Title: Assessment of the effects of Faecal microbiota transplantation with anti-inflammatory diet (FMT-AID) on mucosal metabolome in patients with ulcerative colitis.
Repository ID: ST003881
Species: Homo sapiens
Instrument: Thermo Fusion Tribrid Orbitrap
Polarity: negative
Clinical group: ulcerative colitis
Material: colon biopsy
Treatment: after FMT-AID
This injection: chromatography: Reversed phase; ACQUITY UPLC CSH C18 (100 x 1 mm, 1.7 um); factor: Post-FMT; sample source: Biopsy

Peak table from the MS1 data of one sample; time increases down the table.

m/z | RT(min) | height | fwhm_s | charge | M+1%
271.9295 | 12.50 | 1.6e4 | 62 | - | -
149.0467 | 12.50 | 1.3e4 | 80 | - | -
370.8871 | 12.50 | 1.1e4 | 23 | - | -
104.9537 | 12.53 | 1.2e5 | 79 | - | -
148.9496 | 12.53 | 4.3e4 | 81 | - | -
281.8638 | 12.53 | 3.8e4 | 50 | - | -
201.9323 | 12.53 | 1.2e4 | 24 | - | -
298.8876 | 12.53 | 1.1e4 | 49 | - | -
230.8999 | 12.53 | 1.1e4 | 38 | - | -
193.9518 | 12.56 | 4.4e4 | 56 | - | -
154.8983 | 12.56 | 4.4e4 | 76 | - | -
199.0012 | 12.56 | 2.9e4 | 66 | - | -
296.8906 | 12.56 | 1.7e4 | 69 | - | -
137.0354 | 12.56 | 1.2e4 | 38 | - | -
225.9238 | 12.56 | 1.2e4 | 31 | - | -
136.8629 | 12.59 | 1.2e5 | 40 | - | -
256.9553 | 12.59 | 2.8e4 | 71 | - | -
131.9514 | 12.59 | 2.5e4 | 52 | - | -
576.8158 | 12.59 | 1.6e4 | 59 | - | -
458.0783 | 12.59 | 1.5e4 | 34 | - | -
207.9186 | 12.59 | 1.3e4 | 42 | - | -
269.8380 | 12.62 | 1.3e5 | 61 | - | -
94.9249 | 12.62 | 7.4e4 | 64 | - | -
213.9150 | 12.62 | 6.2e4 | 55 | - | -
174.8870 | 12.62 | 5.8e4 | 74 | - | -
165.8942 | 12.62 | 5.6e4 | 74 | - | -
290.8737 | 12.62 | 1.2e4 | 43 | - | -
201.8891 | 12.65 | 1.8e5 | 55 | - | -
119.9074 | 12.65 | 1.6e5 | 76 | - | -
92.9279 | 12.65 | 1.1e5 | 69 | - | -
177.9569 | 12.65 | 7.9e4 | 57 | - | -
490.8178 | 12.65 | 4.9e4 | 55 | - | -
273.8321 | 12.65 | 4.5e4 | 57 | - | -
156.8953 | 12.65 | 2.8e4 | 79 | - | -
150.8894 | 12.65 | 2.5e4 | 68 | - | -
164.8973 | 12.65 | 1.9e4 | 45 | - | -
319.8276 | 12.65 | 1.4e4 | 53 | - | -
159.8962 | 12.65 | 1.2e4 | 48 | - | -
241.8999 | 12.65 | 1.1e4 | 16 | - | -
169.8338 | 12.68 | 2.2e5 | 36 | - | -
167.8365 | 12.68 | 1.9e5 | 50 | - | -
271.8350 | 12.68 | 1.3e5 | 57 | - | -
203.8862 | 12.68 | 1.2e5 | 55 | - | -
171.8317 | 12.68 | 7.9e4 | 38 | - | -
116.9300 | 12.68 | 6.1e4 | 29 | - | -
116.9305 | 12.68 | 3.2e4 | 43 | - | -
173.8289 | 12.68 | 2.5e4 | 40 | - | -
205.8832 | 12.68 | 1.7e4 | 57 | - | -
302.8994 | 12.68 | 1.6e4 | 74 | - | -
206.9677 | 12.68 | 1.5e4 | 60 | - | -
261.9394 | 12.68 | 1.2e4 | 35 | - | -
199.8938 | 12.68 | 1.1e4 | 24 | - | -
181.8974 | 12.68 | 1.1e4 | 59 | - | -
153.8684 | 12.71 | 2.0e5 | 57 | - | -
211.9179 | 12.71 | 2.0e5 | 55 | - | -
191.8603 | 12.71 | 9.7e4 | 48 | - | -
121.9044 | 12.71 | 4.7e4 | 76 | - | -
219.9515 | 12.71 | 4.5e4 | 59 | - | -
167.9280 | 12.71 | 2.4e4 | 55 | - | -
333.0428 | 12.71 | 2.0e4 | 42 | - | -
157.8992 | 12.71 | 2.0e4 | 50 | - | -
228.9028 | 12.71 | 1.7e4 | 61 | - | -
222.8422 | 12.71 | 1.5e4 | 59 | - | -
130.9571 | 12.71 | 1.1e4 | 14 | - | -
82.9717 | 12.71 | 1.0e4 | 16 | - | -
179.9026 | 12.71 | 1.0e4 | 59 | - | -
289.9342 | 12.74 | 2.5e4 | 62 | - | -
287.7468 | 12.74 | 2.0e4 | 10 | - | -
547.9581 | 12.76 | 1.4e4 | 24 | - | -
156.8656 | 12.76 | 1.4e4 | 55 | - | -
96.9220 | 12.76 | 1.3e4 | 59 | - | -
554.8341 | 12.76 | 1.2e4 | 55 | - | -
134.8968 | 12.76 | 1.1e4 | 12 | - | -
326.0391 | 12.79 | 1.3e4 | 33 | - | -
177.8446 | 12.82 | 7.7e4 | 50 | - | -
338.8746 | 12.82 | 1.3e4 | 43 | - | -
384.8627 | 12.82 | 1.0e4 | 40 | - | -
195.8544 | 12.85 | 2.9e4 | 48 | - | -
628.0711 | 12.85 | 2.6e4 | 48 | - | -
260.8161 | 12.85 | 2.1e4 | 50 | - | -
209.9226 | 12.85 | 1.3e4 | 36 | - | -
268.8480 | 12.85 | 1.3e4 | 48 | - | -
157.8628 | 12.88 | 1.1e5 | 53 | - | -
193.8574 | 12.88 | 9.3e4 | 50 | - | -
667.0931 | 12.88 | 8.0e4 | 57 | 1 | 22
256.8221 | 12.88 | 6.1e4 | 53 | - | -
652.0822 | 12.88 | 2.2e4 | 57 | - | -
143.9350 | 12.88 | 1.9e4 | 24 | - | -
263.8562 | 12.88 | 1.5e4 | 55 | - | -
155.8655 | 12.91 | 1.4e5 | 48 | - | -
164.8360 | 12.91 | 8.4e4 | 59 | - | -
325.5374 | 12.91 | 4.9e4 | 52 | - | -
261.8134 | 12.91 | 3.8e4 | 55 | - | -
124.8911 | 12.91 | 3.3e4 | 52 | - | -
154.8686 | 12.91 | 2.4e4 | 52 | - | -
164.8967 | 12.91 | 1.9e4 | 26 | - | -
241.7933 | 12.91 | 1.7e4 | 50 | - | -
156.9251 | 12.91 | 1.0e4 | 36 | - | -
163.8468 | 12.94 | 9.2e4 | 48 | - | -
189.8706 | 12.94 | 6.2e4 | 50 | - | -
129.8671 | 12.94 | 2.0e4 | 43 | - | -
689.0750 | 12.94 | 1.7e4 | 53 | - | -
141.8679 | 12.94 | 1.6e4 | 67 | - | -
311.8337 | 12.94 | 1.3e4 | 45 | - | -
151.8740 | 12.94 | 1.2e4 | 27 | - | -
117.9357 | 12.94 | 1.1e4 | 21 | - | -
187.8736 | 12.96 | 9.0e4 | 52 | - | -
258.8191 | 12.96 | 6.0e4 | 52 | - | -
159.8599 | 12.96 | 6.0e4 | 53 | - | -
211.8308 | 12.96 | 3.5e4 | 48 | - | -
208.8371 | 12.96 | 2.3e4 | 48 | - | -
324.5295 | 12.96 | 1.8e4 | 59 | - | -
227.8789 | 12.96 | 1.1e4 | 36 | - | -
83.9307 | 12.96 | 1.0e4 | 21 | - | -
253.8269 | 12.99 | 5.7e4 | 53 | - | -
146.9232 | 12.99 | 2.9e4 | 31 | - | -
146.9828 | 12.99 | 1.4e4 | 53 | - | -
216.8689 | 12.99 | 1.2e4 | 26 | - | -
316.8332 | 12.99 | 1.1e4 | 21 | - | -
319.8100 | 12.99 | 1.1e4 | 24 | - | -
201.8020 | 13.02 | 9.5e4 | 41 | - | -
203.8443 | 13.02 | 6.3e4 | 46 | - | -
206.8401 | 13.02 | 2.5e4 | 43 | - | -
158.8466 | 13.02 | 1.7e4 | 50 | - | -
112.9877 | 13.02 | 1.2e4 | 19 | - | -
216.8719 | 13.02 | 1.1e4 | 19 | - | -
123.8777 | 13.02 | 1.1e4 | 50 | - | -
286.9084 | 13.02 | 1.1e4 | 31 | - | -
161.8497 | 13.05 | 9.9e4 | 46 | - | -
179.8417 | 13.05 | 7.7e4 | 50 | - | -
193.8155 | 13.05 | 4.2e4 | 43 | - | -
165.8438 | 13.05 | 2.7e4 | 46 | - | -
181.8388 | 13.05 | 2.3e4 | 50 | - | -
232.9445 | 13.05 | 1.2e4 | 48 | - | -
141.9124 | 13.05 | 1.0e4 | 40 | - | -
257.8257 | 13.08 | 1.0e4 | 41 | - | -
171.8316 | 13.14 | 3.3e4 | 10 | - | -
75.0085 | 13.14 | 2.6e4 | 43 | - | -
196.8113 | 13.14 | 1.5e4 | 38 | - | -
161.8756 | 13.14 | 1.3e4 | 48 | - | -
343.9064 | 13.14 | 1.2e4 | 17 | - | -
608.0803 | 13.17 | 1.3e4 | 45 | - | -
297.8274 | 13.17 | 1.2e4 | 12 | - | -
230.8740 | 13.17 | 1.1e4 | 43 | - | -
191.8676 | 13.17 | 1.0e4 | 19 | - | -
159.8785 | 13.28 | 1.9e4 | 79 | - | -
173.4681 | 13.28 | 1.5e4 | 50 | - | -
193.0354 | 13.28 | 1.2e4 | 47 | - | -
154.0508 | 13.31 | 1.3e4 | 16 | - | -
201.1132 | 13.31 | 1.0e4 | 16 | - | -
213.1132 | 13.37 | 1.0e4 | 17 | - | -
89.0255 | 13.39 | 1.1e4 | 16 | - | -
141.0556 | 13.39 | 1.1e4 | 43 | - | -
209.0667 | 13.39 | 1.1e4 | 47 | - | -
176.0352 | 13.39 | 1.0e4 | 14 | - | -
253.8097 | 13.42 | 5.4e4 | 17 | - | -
155.0712 | 13.42 | 1.2e4 | 16 | - | -
170.0457 | 13.42 | 1.1e4 | 26 | - | -
116.0716 | 13.42 | 1.1e4 | 14 | - | -
269.2124 | 13.42 | 1.0e4 | 24 | - | -
199.0976 | 13.45 | 1.4e4 | 42 | - | -
159.1026 | 13.45 | 1.3e4 | 48 | - | -
95.0250 | 13.45 | 1.1e4 | 22 | - | -
91.0047 | 13.48 | 2.9e4 | 16 | - | -
171.8317 | 13.51 | 3.6e4 | 12 | - | -
225.8461 | 13.51 | 2.7e4 | 12 | - | -
301.8270 | 13.51 | 1.6e4 | 12 | - | -
170.9441 | 13.51 | 1.5e4 | 16 | - | -
102.9331 | 13.51 | 1.4e4 | 17 | - | -
185.8752 | 13.54 | 9.0e4 | 19 | - | -
221.8519 | 13.54 | 7.6e4 | 16 | 1 | 26
105.0174 | 13.54 | 2.0e4 | 19 | - | -
220.8556 | 13.54 | 1.9e4 | 17 | - | -
184.8788 | 13.54 | 1.7e4 | 28 | - | -
299.8295 | 13.54 | 1.5e4 | 16 | - | -
107.0157 | 13.54 | 1.4e4 | 10 | - | -
195.9040 | 13.57 | 1.3e4 | 14 | - | -
187.8738 | 13.60 | 6.1e4 | 12 | - | -
112.9874 | 13.60 | 1.5e4 | 21 | - | -
141.0192 | 13.60 | 1.1e4 | 36 | - | -
136.8631 | 13.63 | 4.7e4 | 19 | - | -
139.0148 | 13.68 | 1.0e4 | 43 | - | -
116.9315 | 13.74 | 1.8e4 | 16 | - | -
179.0350 | 13.74 | 1.2e4 | 12 | - | -
195.9132 | 13.74 | 1.1e4 | 19 | - | -
281.8365 | 13.74 | 1.1e4 | 52 | - | -
105.0192 | 13.77 | 1.3e4 | 23 | - | -
147.0298 | 13.77 | 1.0e4 | 16 | - | -
240.8713 | 13.83 | 1.0e4 | 16 | - | -
